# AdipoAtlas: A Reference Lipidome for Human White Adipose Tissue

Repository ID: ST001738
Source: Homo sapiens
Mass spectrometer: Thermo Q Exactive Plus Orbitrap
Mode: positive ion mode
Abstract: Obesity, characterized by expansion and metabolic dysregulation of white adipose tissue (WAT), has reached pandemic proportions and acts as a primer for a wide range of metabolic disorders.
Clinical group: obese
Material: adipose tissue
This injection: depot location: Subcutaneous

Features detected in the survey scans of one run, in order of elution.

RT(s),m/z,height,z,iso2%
13,164.967,9.2e5,-,-
13,223.096,4.8e5,-,-
15,176.023,1.1e6,-,-
16,205.994,6.4e5,-,-
16,204.994,5.1e5,-,-
16,204.124,5.1e5,-,-
16,199.039,3.0e6,-,-
16,199.189,8.5e5,-,-
17,210.058,9.3e5,-,-
17,187.004,5.1e5,-,-
18,171.149,6.5e5,-,-
18,199.039,2.9e6,-,-
19,161.968,1.1e6,-,-
20,163.098,1.5e6,-,-
20,165.113,1.2e6,-,-
22,176.023,1.0e6,-,-
22,162.969,1.7e6,-,-
22,205.994,6.7e5,-,-
23,211.012,2.7e6,-,-
23,202.994,2.3e6,-,-
23,165.051,2.0e6,-,-
23,183.061,1.8e6,1,16
24,161.968,1.1e6,-,-
24,193.986,8.3e5,-,-
24,165.113,9.7e5,-,-
24,164.967,7.7e5,-,-
24,167.129,5.8e5,-,-
25,158.154,1.2e6,-,-
25,177.055,8.1e5,-,-
25,176.023,1.1e6,-,-
27,183.061,1.2e6,-,-
27,158.154,1.2e6,-,-
27,165.113,7.8e5,-,-
28,213.033,5.9e5,-,-
29,243.117,5.6e5,1,-
29,275.258,5.5e5,1,-
30,440.267,1.6e6,1,-
30,336.311,1.1e6,1,-
30,529.230,9.6e5,1,24
30,444.299,6.5e5,1,-
30,497.257,5.5e5,1,13
30,292.284,5.3e5,1,-
30,319.284,5.2e5,1,-
30,364.342,5.0e5,1,-
30,416.267,1.5e6,1,5
30,215.978,4.8e5,-,-
31,201.976,1.1e6,1,-
31,460.294,1.4e6,1,-
31,488.325,6.0e5,1,-
32,213.033,2.1e6,1,4
32,504.320,7.4e5,1,-
32,492.324,8.2e5,1,-
32,475.297,6.9e5,1,-
33,922.787,7.5e5,1,-
33,894.755,4.9e5,1,-
34,898.786,3.6e6,1,-
34,903.821,3.2e6,-,-
34,870.755,2.2e6,1,-
34,792.708,1.8e6,-,-
34,896.770,1.7e6,1,-
34,924.802,9.8e5,1,-
34,890.781,8.8e5,1,-
34,868.739,6.7e5,1,-
34,888.766,5.6e5,1,-
34,860.770,5.4e5,1,-
34,834.755,5.2e5,1,-
34,818.723,2.3e6,-,-
34,576.507,1.1e6,-,-
35,708.512,2.9e6,1,-
35,391.746,8.1e5,-,-
35,864.765,5.3e5,1,-
35,1108.846,2.4e6,1,-
35,425.288,1.3e6,-,-
35,427.265,1.2e6,3,-
35,498.804,9.9e5,-,-
35,521.657,9.5e5,3,-
35,586.541,8.5e5,-,-
35,764.676,8.1e5,-,-
35,632.634,7.8e5,-,-
36,608.525,3.7e6,1,-
36,428.389,3.6e6,1,-
36,516.442,3.4e6,1,-
36,440.353,3.4e6,1,-
36,648.630,3.0e6,1,-
36,794.724,3.0e6,1,24
36,549.488,2.9e6,1,-
36,415.357,2.9e6,1,-
36,646.613,2.9e6,1,-
36,518.457,2.8e6,1,-
36,371.316,2.6e6,-,-
36,582.509,2.5e6,-,-
36,422.311,2.5e6,-,-
36,634.541,2.4e6,-,-
36,674.463,2.3e6,1,-
36,403.233,2.3e6,-,-
36,419.315,2.1e6,-,-
36,844.739,2.1e6,1,-
36,556.494,2.0e6,-,-
36,339.289,1.9e6,-,-
36,423.326,1.8e6,-,-
36,934.640,1.8e6,1,-
36,603.535,1.8e6,-,-
36,450.343,1.5e6,-,-
36,819.727,1.5e6,-,-
36,447.384,1.4e6,-,-
36,583.377,1.4e6,2,-
36,606.544,1.3e6,-,-
36,343.154,1.2e6,-,-
36,904.828,1.2e6,-,-
36,766.692,1.2e6,-,-
36,311.258,1.2e6,-,-
36,324.217,1.2e6,-,-
36,793.711,1.1e6,-,-
36,606.619,1.0e6,-,-
36,403.306,9.7e5,-,-
36,436.400,9.6e5,-,-
36,662.572,9.5e5,-,-
36,409.310,9.3e5,-,-
36,601.519,9.2e5,-,-
36,361.222,9.1e5,-,-
36,716.474,8.6e5,-,-
36,521.457,8.4e5,-,-
36,724.967,8.1e5,2,-
36,632.525,7.7e5,-,-
36,334.259,7.6e5,-,-
36,406.316,7.5e5,-,-
36,425.305,6.2e5,-,-
36,223.097,6.1e5,-,-
37,538.520,3.9e6,1,-
37,460.269,3.9e6,-,-
37,575.504,3.7e6,-,-
37,422.348,3.6e6,1,-
37,219.174,3.3e6,1,-
37,289.274,3.3e6,-,-
37,227.201,3.3e6,-,-
37,250.119,3.3e6,-,-
37,565.405,3.1e6,-,-
37,336.326,3.1e6,-,-
37,306.300,3.0e6,-,-
37,399.251,2.9e6,-,-
37,164.040,2.8e6,-,-
37,313.274,2.7e6,-,-
37,150.027,2.6e6,-,-
37,247.227,2.6e6,-,-
37,275.258,2.4e6,-,-
37,536.504,2.3e6,-,-
37,378.322,2.3e6,-,-
37,378.285,2.3e6,-,-
37,172.116,2.2e6,-,-
37,867.526,2.2e6,1,-
37,333.264,2.2e6,-,-
37,433.331,2.2e6,-,-
37,466.338,2.1e6,-,-
37,520.509,2.1e6,-,-
37,305.248,2.1e6,-,-
37,163.075,1.9e6,-,-
37,441.788,1.9e6,-,-
37,395.320,1.9e6,-,-
37,323.222,1.9e6,-,-
37,450.379,1.9e6,-,-
37,494.369,1.9e6,-,-
37,354.300,1.8e6,-,-
37,174.957,1.7e6,-,-
37,221.117,1.7e6,-,-
37,310.310,1.7e6,-,-
37,408.369,1.7e6,-,-
37,463.378,1.6e6,-,-
37,327.008,1.6e6,-,-
37,284.295,1.6e6,-,-
37,269.248,1.5e6,-,-
37,620.598,1.5e6,-,-
37,155.047,1.4e6,-,-
37,392.373,1.4e6,-,-
37,329.005,1.4e6,-,-
37,264.269,1.4e6,-,-
37,404.350,1.3e6,-,-
37,383.331,1.3e6,-,-
37,406.353,1.3e6,-,-
37,325.201,1.3e6,-,-
37,303.232,1.3e6,-,-
37,364.342,1.2e6,-,-
37,593.414,1.2e6,-,-
37,366.373,1.2e6,-,-
37,372.275,1.2e6,-,-
37,312.326,1.2e6,-,-
37,305.168,1.2e6,-,-
37,255.232,1.2e6,-,-
37,905.828,1.2e6,-,-
37,376.306,1.1e6,-,-
37,289.237,1.1e6,-,-
37,287.237,1.1e6,-,-
37,340.357,1.1e6,-,-
37,298.274,1.1e6,-,-
37,213.102,1.1e6,-,-
37,713.422,1.1e6,-,-
37,283.149,1.1e6,-,-
37,558.510,1.1e6,-,-
37,417.218,1.0e6,-,-
37,622.614,1.0e6,-,-
37,292.285,1.0e6,-,-
37,431.316,1.0e6,-,-
37,277.180,1.0e6,-,-
37,261.243,9.9e5,-,-
37,450.394,9.8e5,-,-
37,349.237,9.6e5,-,-
37,337.274,9.1e5,-,-
37,862.786,8.7e5,-,-
37,351.243,8.5e5,-,-
37,523.473,8.4e5,-,-
37,664.660,8.4e5,-,-
37,344.243,8.1e5,-,-
37,816.707,7.9e5,-,-
37,307.263,7.8e5,-,-
37,322.259,7.6e5,-,-
37,289.216,7.4e5,-,-
37,295.227,7.2e5,-,-
37,538.396,7.1e5,-,-
37,738.661,7.1e5,-,-
37,443.352,6.8e5,-,-
37,285.221,6.4e5,-,-
37,805.707,6.3e5,-,-
37,311.294,6.2e5,-,-
37,270.279,6.1e5,-,-
37,285.242,6.1e5,-,-
37,233.175,1.6e6,-,-
37,223.133,5.0e5,-,-
38,727.635,8.4e5,-,-
38,301.216,7.4e5,-,-
39,566.412,3.5e6,1,-
39,485.359,3.5e6,1,-
39,473.265,3.0e6,1,-
39,559.382,2.9e6,-,-
39,471.330,2.8e6,-,-
39,570.444,2.7e6,1,-
39,440.410,2.6e6,1,-
39,507.330,2.5e6,-,-
39,659.398,2.4e6,-,-
39,507.452,2.3e6,1,-
39,543.387,2.3e6,-,-
39,559.346,2.1e6,-,-
39,703.424,2.1e6,-,-
39,543.351,1.9e6,-,-
39,471.293,1.7e6,-,-
39,437.194,1.6e6,-,-
39,509.468,1.6e6,-,-
39,615.372,1.6e6,-,-
39,499.324,1.6e6,-,-
39,575.377,1.5e6,-,-
39,499.361,1.5e6,-,-
39,521.336,1.5e6,-,-
39,584.423,1.5e6,-,-
39,510.364,1.4e6,-,-
39,551.356,1.4e6,-,-
39,747.450,1.3e6,-,-
39,583.415,1.2e6,-,-
39,468.441,1.2e6,-,-
39,635.367,1.1e6,-,-
39,564.397,1.1e6,-,-
39,281.138,1.1e6,-,-
39,586.439,1.1e6,-,-
39,443.334,1.1e6,-,-
39,721.507,1.1e6,-,-
39,581.400,1.0e6,-,-
39,460.254,9.4e5,-,-
39,434.245,8.4e5,-,-
39,459.330,7.1e5,-,-
39,199.999,2.7e6,-,-
39,225.069,2.7e6,-,-
39,333.300,2.1e6,-,-
39,319.284,1.8e6,-,-
39,377.290,1.4e6,-,-
39,239.085,1.3e6,-,-
39,191.180,9.0e5,-,-
39,237.185,8.9e5,-,-
39,211.054,8.8e5,-,-
39,251.164,8.1e5,-,-
39,225.196,8.0e5,-,-
39,227.128,6.1e5,-,-
40,278.204,2.3e6,-,-
40,165.051,2.0e6,-,-
40,183.102,1.8e6,-,-
40,312.160,1.3e6,-,-
40,235.169,1.2e6,-,-
40,386.350,1.2e6,-,-
40,807.544,1.1e6,-,-
40,211.133,1.1e6,-,-
40,358.259,1.1e6,-,-
40,239.128,1.0e6,-,-
40,235.191,1.0e6,-,-
40,228.069,1.0e6,-,-
40,249.185,9.8e5,-,-
40,806.563,9.4e5,-,-
40,179.027,9.3e5,-,-
40,253.180,9.1e5,-,-
40,226.123,8.2e5,-,-
40,253.144,7.7e5,-,-
40,223.169,7.7e5,-,-
40,273.221,7.6e5,-,-
40,181.122,7.2e5,-,-
40,337.329,7.1e5,-,-
40,213.149,6.8e5,-,-
40,184.082,6.6e5,-,-
40,271.206,5.8e5,-,-
40,197.038,5.7e5,-,-
40,239.164,5.5e5,-,-
40,200.060,7.7e5,-,-
40,175.148,4.8e5,-,-
41,209.190,5.3e5,-,-
41,186.149,1.6e6,-,-
41,201.160,1.2e6,-,-
42,182.129,1.2e6,-,-
42,159.113,1.1e6,-,-
42,164.118,1.1e6,-,-
42,157.097,9.4e5,-,-
42,174.149,9.4e5,-,-
42,175.108,7.6e5,-,-
42,180.113,7.2e5,-,-
42,157.134,6.8e5,-,-
42,169.134,5.0e5,-,-
43,251.149,3.8e6,-,-
43,308.280,2.8e6,-,-
43,196.118,2.7e6,-,-
43,227.164,2.3e6,-,-
43,245.111,2.1e6,-,-
43,291.253,1.6e6,-,-
43,249.206,1.3e6,-,-
43,352.321,1.3e6,-,-
43,370.295,1.3e6,-,-
43,354.337,1.2e6,-,-
43,425.287,1.1e6,-,-
43,417.218,1.0e6,-,-
43,225.149,1.0e6,-,-
43,351.294,9.7e5,-,-
43,377.326,9.3e5,-,-
43,289.154,8.7e5,-,-
43,293.196,7.5e5,-,-
43,324.217,7.3e5,-,-
43,349.295,7.1e5,-,-
43,230.175,6.2e5,-,-
43,322.238,6.0e5,-,-
43,184.145,5.8e5,-,-
43,197.117,5.6e5,-,-
43,237.149,5.4e5,-,-
43,460.269,3.9e6,1,-
43,437.194,3.8e6,-,-
43,336.311,3.5e6,1,-
43,219.095,3.2e6,-,-
43,473.265,3.1e6,-,-
43,458.348,3.1e6,1,-
43,399.272,2.9e6,-,-
43,471.329,2.9e6,-,-
43,443.334,2.7e6,-,-
43,429.319,2.6e6,-,-
43,414.322,2.1e6,-,-
43,366.322,2.0e6,-,-
43,521.336,1.9e6,-,-
43,352.306,1.8e6,-,-
43,273.131,1.7e6,-,-
43,427.303,1.7e6,-,-
43,230.129,1.7e6,-,-
43,675.676,1.6e6,1,-
43,494.405,1.6e6,-,-
43,360.238,1.5e6,-,-
43,408.369,1.4e6,-,-
43,440.410,1.4e6,-,-
43,385.292,1.3e6,-,-
43,252.217,1.3e6,-,-
43,245.115,1.2e6,-,-
43,554.390,1.2e6,-,-
43,363.311,1.1e6,-,-
43,322.295,1.1e6,-,-
43,388.242,1.1e6,-,-
43,355.246,9.8e5,-,-
43,305.269,9.5e5,-,-
43,268.139,6.8e5,-,-
43,206.079,6.7e5,-,-
43,367.105,6.5e5,-,-
43,312.165,6.2e5,-,-
43,335.279,5.5e5,-,-
43,431.247,5.4e5,-,-
43,194.129,4.8e5,-,-
44,211.169,1.5e6,-,-
44,264.253,8.7e5,-,-
44,444.332,8.5e5,-,-
44,200.201,7.2e5,-,-
44,410.311,6.3e5,-,-
44,200.128,5.8e5,-,-
44,221.154,5.4e5,-,-
44,155.118,3.9e6,-,-
44,464.446,2.7e6,1,-
44,336.326,2.6e6,-,-
44,340.349,2.0e6,-,-
44,168.113,9.9e5,-,-
44,464.358,5.8e5,-,-
45,272.259,5.0e5,-,-
46,370.188,3.7e6,1,-
46,396.332,3.1e6,-,-
46,240.144,3.1e6,-,-
46,214.180,2.9e6,-,-
46,452.395,2.7e6,-,-
